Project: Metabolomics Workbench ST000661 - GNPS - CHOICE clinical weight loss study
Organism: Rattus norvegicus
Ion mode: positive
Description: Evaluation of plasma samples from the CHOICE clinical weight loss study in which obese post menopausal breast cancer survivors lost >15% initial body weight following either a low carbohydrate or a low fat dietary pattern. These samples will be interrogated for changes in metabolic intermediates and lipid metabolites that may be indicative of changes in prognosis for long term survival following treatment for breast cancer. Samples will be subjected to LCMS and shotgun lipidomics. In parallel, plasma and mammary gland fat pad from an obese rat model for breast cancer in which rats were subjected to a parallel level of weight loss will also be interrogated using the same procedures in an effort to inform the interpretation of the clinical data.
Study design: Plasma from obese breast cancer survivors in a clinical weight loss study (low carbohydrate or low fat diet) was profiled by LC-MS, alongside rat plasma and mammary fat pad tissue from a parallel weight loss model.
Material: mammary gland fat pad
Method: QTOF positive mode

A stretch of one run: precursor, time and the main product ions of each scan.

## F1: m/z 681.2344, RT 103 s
184.0723|3 232.9795|4 324.9070|12 427.0111|100 445.0169|5 603.0167|14 603.0382|5 621.0436|30 621.2234|3 681.2351|69

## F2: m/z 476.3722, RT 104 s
85.0291|3 207.0277|1 281.0479|1 295.0992|1 313.2748|8 415.2219|7 433.2346|33 458.2604|2 459.2790|2 476.3741|100

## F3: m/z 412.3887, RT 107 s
59.0638|52 84.0821|16 217.0182|67 218.0219|100 279.2094|12 343.1935|12 377.3077|12 394.2873|15 395.3156|100 412.3889|59

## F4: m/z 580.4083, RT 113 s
104.1081|5 184.0741|20 417.3040|5 439.3045|6 440.2521|5 491.2535|4 504.3502|7 522.3570|100 537.2595|8 580.4135|5

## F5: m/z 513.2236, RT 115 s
146.8761|1 148.8885|5 232.9822|26 250.9919|3 319.1935|18 337.1995|1 393.1104|2 457.1538|4 511.6250|2 513.2235|100

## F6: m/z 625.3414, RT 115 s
217.0183|43 431.3139|100 625.3439|72

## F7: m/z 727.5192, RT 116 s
385.2795|2 403.2872|15 429.2684|2 447.2780|62 465.2884|4 532.3432|2 533.3422|6 655.3999|2 667.4498|2 727.5178|100

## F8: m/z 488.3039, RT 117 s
357.2859|8 385.2757|14 401.2665|3 402.0182|4 403.2898|44 421.3006|6 429.2757|4 429.2976|9 447.2781|100 465.2886|10

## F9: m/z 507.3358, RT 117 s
104.1057|3 240.1011|2 357.2878|6 385.2800|13 401.2733|3 403.2881|38 421.3033|4 429.2587|4 447.2794|100 465.2842|8

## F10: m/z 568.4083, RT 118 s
104.1100|3 184.0733|10 327.2953|2 374.3094|12 404.2951|2 448.2859|8 466.3052|2 492.3495|6 510.3567|100 568.4076|8

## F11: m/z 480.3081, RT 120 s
207.0328|40 223.0644|68 281.0519|100 297.0836|44 339.2899|20 355.0705|29 371.1026|39 445.1213|13 463.1317|37 480.3099|27

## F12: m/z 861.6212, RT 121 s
184.0723|3 431.3160|2 453.2965|50 471.2949|2 801.5278|2 825.5367|2 843.4838|2 843.5198|4 858.8688|3 861.6206|100

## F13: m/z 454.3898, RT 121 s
165.0890|5 177.0924|2 217.0213|13 258.2795|3 353.2321|42 369.2023|10 369.2240|3 409.3292|54 437.3722|4 454.3886|100

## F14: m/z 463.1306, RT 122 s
149.0445|9 207.0314|34 223.0636|78 265.0198|14 266.9985|15 281.0520|100 297.0835|49 355.0716|40 371.1043|28 445.1208|9

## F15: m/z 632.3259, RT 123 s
116.9668|8 195.0363|100 390.9786|12 438.2938|36 451.0005|15 491.3677|13 537.0718|38 579.1096|13 597.1026|27 632.3295|64

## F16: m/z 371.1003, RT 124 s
73.0486|15 116.9679|18 195.0366|42 250.9689|18 265.0280|7 266.9986|61 281.0505|14 329.0141|9 355.0718|100 371.1008|50

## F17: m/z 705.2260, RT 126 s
217.0180|54 455.1382|14 511.2012|49 617.2443|1 645.2267|2 649.1703|5 705.2288|100

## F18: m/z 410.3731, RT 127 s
59.0641|18 88.0774|8 114.0956|3 132.1033|4 149.0238|23 167.0330|3 369.1737|3 369.2118|100 393.2358|4 410.3748|25

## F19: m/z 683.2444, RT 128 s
116.9690|9 134.9794|2 195.0361|100 427.0135|16 683.2468|67

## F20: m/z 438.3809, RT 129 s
239.1526|32 266.2816|79 284.2924|21 295.1917|52 296.1983|100 336.2187|16 337.2228|19 420.2873|30 421.3501|38 438.3768|35

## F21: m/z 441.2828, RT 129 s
144.1114|3 279.2171|2 280.2157|10 280.2258|15 299.1825|14 381.1827|8 381.2006|5 381.2185|8 423.2996|8 441.2814|100

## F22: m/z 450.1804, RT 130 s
163.0271|7 195.0373|3 245.0028|6 321.0286|8 330.2370|3 345.2067|10 377.0909|14 391.2865|22 433.1555|100

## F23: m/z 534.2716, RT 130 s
377.0920|36 393.3004|17 433.1547|61 433.1753|12 474.2470|100 475.2683|14 492.1990|13 492.2554|22 493.2062|14 493.2265|22

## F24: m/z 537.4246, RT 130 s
59.0605|7 59.0671|3 184.0655|5 184.0775|4 304.1411|7 343.2020|5 440.1742|11 496.2146|9 519.3611|12 537.4247|100

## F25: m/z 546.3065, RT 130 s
86.0978|3 146.9817|30 341.3051|39 487.2792|100 544.6299|4

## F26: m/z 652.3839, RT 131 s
184.0746|33 295.1952|43 341.3078|21 345.2051|21 346.2102|27 467.3729|100 493.7711|24 511.3570|43 551.4384|62 634.4227|50

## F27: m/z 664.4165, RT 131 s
184.0733|100 185.0734|13 334.1624|14 390.1888|24 427.2719|26 470.3265|17 470.3464|13 606.3599|15 634.2802|12 646.4033|12

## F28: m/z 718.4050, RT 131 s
184.0729|44 506.3599|10 524.3728|100 617.4435|15 617.4654|12 635.4442|9 658.4150|16 658.4817|8 659.3452|28 677.3845|9

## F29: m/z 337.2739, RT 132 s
174.9233|3 263.2365|2 277.0290|6 295.1927|16 295.2668|3 296.1986|100 313.2032|3 314.2076|8 319.3105|2 337.2729|33

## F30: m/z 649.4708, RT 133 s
319.1950|74 337.2035|5 393.2329|25 455.2492|2 649.4697|100

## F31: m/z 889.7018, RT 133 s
633.4248|3 829.6453|100 847.6552|16 848.6260|2 889.7019|14

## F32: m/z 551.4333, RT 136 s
184.0729|4 232.9825|4 233.9828|4 295.1949|100 313.2037|20 430.2123|6 473.2595|4 490.2341|4 491.2276|31 551.4349|77

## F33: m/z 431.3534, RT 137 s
116.9689|31 151.0773|75 177.0912|52 191.1086|25 195.0370|57 205.1210|22 237.0831|76 330.2333|17 413.3388|41 431.3560|100

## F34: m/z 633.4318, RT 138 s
184.0755|6 295.1933|8 498.1485|7 551.4384|7 573.2195|4 573.4164|73 574.3159|3 575.4008|4 615.3660|8 633.4316|100

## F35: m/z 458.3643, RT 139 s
95.0897|2 297.1935|4 308.2534|3 319.2994|5 336.3001|3 336.3273|14 338.2249|9 398.2514|2 440.3708|4 458.3646|100

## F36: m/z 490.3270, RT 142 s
58.0680|1 318.3167|15 318.3379|3 336.3187|8 336.3283|11 416.2877|2 416.3228|3 472.3181|14 490.3282|100

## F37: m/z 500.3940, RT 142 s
139.1130|13 176.0915|11 185.1524|10 199.1652|15 255.2312|8 269.2509|13 289.2888|6 307.3023|15 325.3085|100 500.3901|36

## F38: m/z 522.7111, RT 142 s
59.0628|4 104.1063|31 184.0718|100 192.9558|29 477.2351|11 504.3645|12

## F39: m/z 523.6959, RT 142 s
104.1071|7 125.0005|4 184.0726|100 341.3044|8 341.3258|5 447.2880|6 463.2203|2 463.4216|3 506.3629|71

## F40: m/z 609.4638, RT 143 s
86.0992|15 86.1109|4 104.1095|5 184.0731|13 185.0749|4 415.2068|6 506.3582|2 538.3851|10 607.4513|3 609.4594|100

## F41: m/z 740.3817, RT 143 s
487.2796|21 546.3522|100 740.3825|12

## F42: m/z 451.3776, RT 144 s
163.0761|14 165.0910|19 177.0923|22 233.1520|15 279.1916|15 293.2072|19 321.2437|14 335.2590|16 391.3221|38 451.3768|100

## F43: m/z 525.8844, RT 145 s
86.0982|5 104.1080|21 105.1110|5 125.0000|9 166.0622|3 184.0731|100 185.0763|29 342.3082|4 507.3631|47 523.7108|5

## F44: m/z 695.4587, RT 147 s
184.0714|6 371.2204|6 412.0427|6 413.0353|10 487.2742|6 554.3325|28 580.5303|9 635.2994|6 677.4067|8 695.4583|100

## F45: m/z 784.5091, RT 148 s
184.0739|16 506.3558|12 524.3688|100 525.3748|55 543.8447|11 601.4331|15 723.4009|15 725.3790|9 725.4270|9 753.9244|11

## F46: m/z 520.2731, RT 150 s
136.9299|5 192.9570|7 297.8876|5 377.0877|11 459.2195|53 464.2447|5 477.2400|12 489.7441|8 503.2339|7 520.2725|100

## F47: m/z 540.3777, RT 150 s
59.0654|15 341.3032|15 372.2309|14 464.3097|7 482.3237|31 482.3501|6 499.2593|10 522.2657|4 523.4221|4 540.3770|100

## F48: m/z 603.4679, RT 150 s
239.1276|2 321.2099|100 339.2195|5 462.3263|3 542.2277|3 543.3628|3 560.2943|3 585.3818|2 603.4644|60

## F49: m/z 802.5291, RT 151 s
283.2631|2 459.2156|38 477.2313|2 520.2695|63 538.2846|4 608.3849|3 741.4710|36 766.4703|4 784.4966|2 802.5251|100

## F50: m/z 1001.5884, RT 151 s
482.3307|1 643.2985|1 879.4824|14 897.4931|6 915.5029|1 940.5333|17 941.5286|10 958.5483|2 983.5775|2 1001.5892|100

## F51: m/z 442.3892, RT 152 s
85.0286|2 85.0346|4 247.1474|5 321.2119|17 322.2158|33 442.3909|100

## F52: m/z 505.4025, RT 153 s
59.0633|7 195.0075|4 223.0994|5 307.1971|3 342.3077|3 444.2603|3 447.3459|100 462.2699|38 462.3000|3 505.3976|32

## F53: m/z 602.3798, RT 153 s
129.0546|6 165.0939|8 239.1287|17 279.2700|7 364.2603|21 392.2885|11 461.3508|9 559.2993|10 584.3308|5 602.3795|100

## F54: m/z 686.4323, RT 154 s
184.0758|21 503.3296|41 503.3667|9 627.3292|39 645.3201|32 645.3489|6 656.2803|13 659.2860|100 663.3232|7 668.3619|7

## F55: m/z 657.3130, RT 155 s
527.1859|4 528.1898|8 581.2443|4 582.2453|5 583.2491|13 584.2510|34 637.3074|10 638.3105|10 639.3146|6 640.3154|100

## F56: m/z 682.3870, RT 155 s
337.0211|3 393.0894|5 497.4096|2 525.1804|10 525.2038|3 581.2436|67 637.3062|100 680.1949|5

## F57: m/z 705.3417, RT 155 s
69.0465|15 184.0732|5 528.1900|8 628.4178|8 645.3180|14 659.2859|64 663.3339|26 664.3007|6 705.3417|100

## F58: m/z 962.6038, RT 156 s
116.9670|10 134.9782|5 184.0780|11 195.0359|86 325.2038|19 326.3022|100 326.3187|89 644.3181|62 874.4644|16 962.6088|56

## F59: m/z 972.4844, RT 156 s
525.1797|3 581.2419|17 637.3049|100 654.3322|27 972.4843|17

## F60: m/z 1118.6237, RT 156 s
341.3045|7 464.3152|8 482.3238|54 581.2450|11 637.3062|22 659.2869|4 800.4192|3 974.9371|19 1110.0728|5 1118.6121|100

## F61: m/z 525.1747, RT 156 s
141.0684|2 184.0707|4 331.0225|4 337.0133|3 413.0521|8 413.0916|1 469.1138|24 525.1810|100

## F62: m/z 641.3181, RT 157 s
340.0384|5 393.0895|3 525.1798|25 528.1899|5 529.1971|7 581.2444|65 583.2544|5 584.2516|18 585.2518|40 641.3177|100

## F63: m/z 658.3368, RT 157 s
517.3842|5 528.1865|7 529.1898|9 584.2537|16 585.2573|36 637.3066|8 639.3044|5 640.3175|9 641.3159|100 658.3423|20

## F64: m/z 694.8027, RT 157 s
184.0728|10 337.0320|5 525.1829|24 579.5312|100 581.2461|44 637.3054|77 656.2763|25 656.3115|10 686.3035|65 694.8019|56

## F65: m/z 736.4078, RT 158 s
83.0880|1 100.1127|14 337.0268|2 637.3027|2 660.2866|1 706.2943|2 733.9618|1 734.0887|2 734.2587|1 736.4123|100

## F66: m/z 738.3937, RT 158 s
102.0921|12 102.1290|2 337.0237|2 525.1838|7 581.2432|32 637.3065|82 720.2957|2 736.2745|2 738.3907|100

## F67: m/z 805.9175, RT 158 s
321.2098|11 337.0333|3 393.0929|3 525.1796|4 581.2452|58 637.3092|100 638.3145|2 656.2806|27 797.4117|81 805.9238|84

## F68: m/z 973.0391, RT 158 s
525.1814|3 581.2437|17 582.2479|8 637.3066|100 638.3108|56 654.3325|26 655.3365|15

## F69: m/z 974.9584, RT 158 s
525.1798|4 581.2442|21 582.2473|5 637.3075|100 638.3129|15 639.3152|7 654.3328|16 659.2880|69 966.4502|4 974.9574|74

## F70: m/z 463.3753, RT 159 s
127.0419|13 137.0580|10 165.0889|35 167.0701|15 179.0792|10 189.1286|24 315.2374|10 403.3576|53 427.3584|12 445.3785|100

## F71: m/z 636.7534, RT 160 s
184.0731|4 337.0269|5 393.0884|7 469.1116|4 525.1784|25 581.2418|100

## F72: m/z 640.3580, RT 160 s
338.0282|3 339.0302|5 395.0912|6 471.1219|3 472.1245|3 526.1857|4 527.1867|16 528.1893|22 583.2489|32 584.2520|100

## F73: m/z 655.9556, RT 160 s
525.1810|4 526.1860|10 581.2458|9 582.2458|40 583.2488|11 584.2541|3 637.3032|11 638.3092|100 639.3106|42 640.3163|10

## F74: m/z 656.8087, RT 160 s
525.1794|8 526.1831|4 527.1890|8 581.2443|30 582.2495|7 583.2497|36 637.3029|92 639.3107|100 654.3278|7 656.8108|11

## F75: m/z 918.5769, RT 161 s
282.2798|3 525.1808|4 581.2418|29 637.3054|100 918.5786|62

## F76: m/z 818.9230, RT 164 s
104.1102|10 624.5063|19 628.2557|19 637.3115|100 659.2911|74 757.5249|21 757.8006|21 810.4150|7 810.4471|38 818.9335|73

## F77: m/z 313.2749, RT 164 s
69.0741|3 71.0904|1 85.1030|4 91.0558|22 149.0230|31 263.2345|5 295.2209|8 313.2734|100

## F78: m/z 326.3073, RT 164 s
57.0747|5 181.1007|5 182.1644|2 326.3062|100

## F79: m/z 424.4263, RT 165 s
100.1128|6 230.2553|6 308.2986|56 315.2668|11 323.2264|7 353.3554|20 389.3077|13 407.3212|10 407.3425|9 424.4229|100

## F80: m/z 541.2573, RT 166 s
185.0784|8 195.0432|42 232.9814|100 250.9917|43 266.9932|5 347.2224|23 347.2856|23 347.3053|6 416.0233|19

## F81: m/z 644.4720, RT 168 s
227.1263|15 450.3179|9 461.3344|49 503.3394|20 503.3726|44 584.2149|10 584.3445|13 585.3220|100 601.3032|43 644.4799|36

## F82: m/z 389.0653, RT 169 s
116.9684|30 134.9785|5 152.9897|2 195.0359|100 329.0103|2 371.0544|18 389.0658|6

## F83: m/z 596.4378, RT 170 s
184.0751|37 328.0978|21 339.2885|22 401.1944|33 402.1989|57 402.3414|19 538.3870|100 538.4240|11 555.2234|11 596.4347|58

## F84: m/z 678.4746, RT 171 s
125.0039|1 125.0087|2 184.0735|21 293.2029|2 484.3276|2 618.2000|2 618.2859|1 643.4500|15 660.4003|2 678.4686|100

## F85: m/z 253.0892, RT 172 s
59.0644|39 88.9382|2 114.9525|3 116.9684|73 134.9787|4 152.9899|4 195.0353|100 253.0893|8

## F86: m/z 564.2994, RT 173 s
161.9630|5 173.0806|9 236.0012|5 294.3152|3 392.2879|9 443.2233|65 461.2327|14 504.2760|100 522.2849|2 564.2980|31

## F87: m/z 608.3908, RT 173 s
184.0729|63 195.0396|25 223.0204|15 309.2784|100 467.3820|38 488.3405|17 548.2651|24 548.3362|29 573.1450|12 591.4422|18

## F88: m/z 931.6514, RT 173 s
294.3170|4 312.3262|5 448.3209|4 466.3297|100 913.5735|4 931.6465|98

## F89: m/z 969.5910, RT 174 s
597.2420|2 615.2374|2 627.2887|5 658.2773|3 847.5089|8 865.4925|5 908.5494|19 926.5273|2 926.5548|5 969.6006|100

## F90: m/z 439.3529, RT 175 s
159.1253|8 167.0738|5 191.1806|8 319.1964|22 397.2339|12 398.2382|12 398.2621|8 421.3126|17 421.3494|17 439.3580|100

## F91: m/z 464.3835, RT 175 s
59.0715|46 112.0839|60 207.0373|82 223.0634|85 341.0274|35 429.0847|52 429.3159|85 429.3390|26 446.3755|67 464.3783|100

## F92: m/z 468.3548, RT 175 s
75.0456|8 294.3148|57 295.3264|23 296.3190|100 312.3199|12 314.3341|51 425.2939|27 450.3252|59 450.3490|26 451.8281|19

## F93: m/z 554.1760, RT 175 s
207.0329|11 223.0633|32 266.9997|24 281.0513|27 297.0829|6 355.0713|77 371.1026|100 519.1395|5 537.1499|7 554.1763|16

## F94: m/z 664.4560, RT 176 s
184.0752|33 195.0344|2 551.0793|3 604.2310|5 664.4572|100

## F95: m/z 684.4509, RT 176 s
184.0733|9 400.9833|3 490.4014|4 504.2710|4 543.3882|3 543.4177|6 656.4275|7 666.4203|3 666.4778|4 684.4559|100

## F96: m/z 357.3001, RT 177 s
135.1170|11 149.1312|6 247.2391|12 247.2580|15 265.2525|29 269.0008|24 283.2672|12 339.2893|61 339.3182|14 357.2974|100

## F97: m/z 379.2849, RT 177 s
113.1365|2 149.0231|11 214.9612|3 249.0791|1 319.1886|4 321.0947|3 344.3229|1 361.3553|2 379.2839|100

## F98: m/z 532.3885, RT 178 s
153.0939|29 217.0723|68 264.0591|100 429.0892|96 454.2227|33 472.0922|67

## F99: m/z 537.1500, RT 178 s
207.0310|8 223.0643|20 266.9975|36 281.0526|23 285.0065|11 355.0726|76 371.1029|100 371.1374|11 415.0318|10 503.1058|16

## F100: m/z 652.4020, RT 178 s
184.0751|1 195.0358|10 195.0511|4 412.1356|2 412.1516|8 412.1671|4 511.3676|14 511.4062|7 652.3986|100
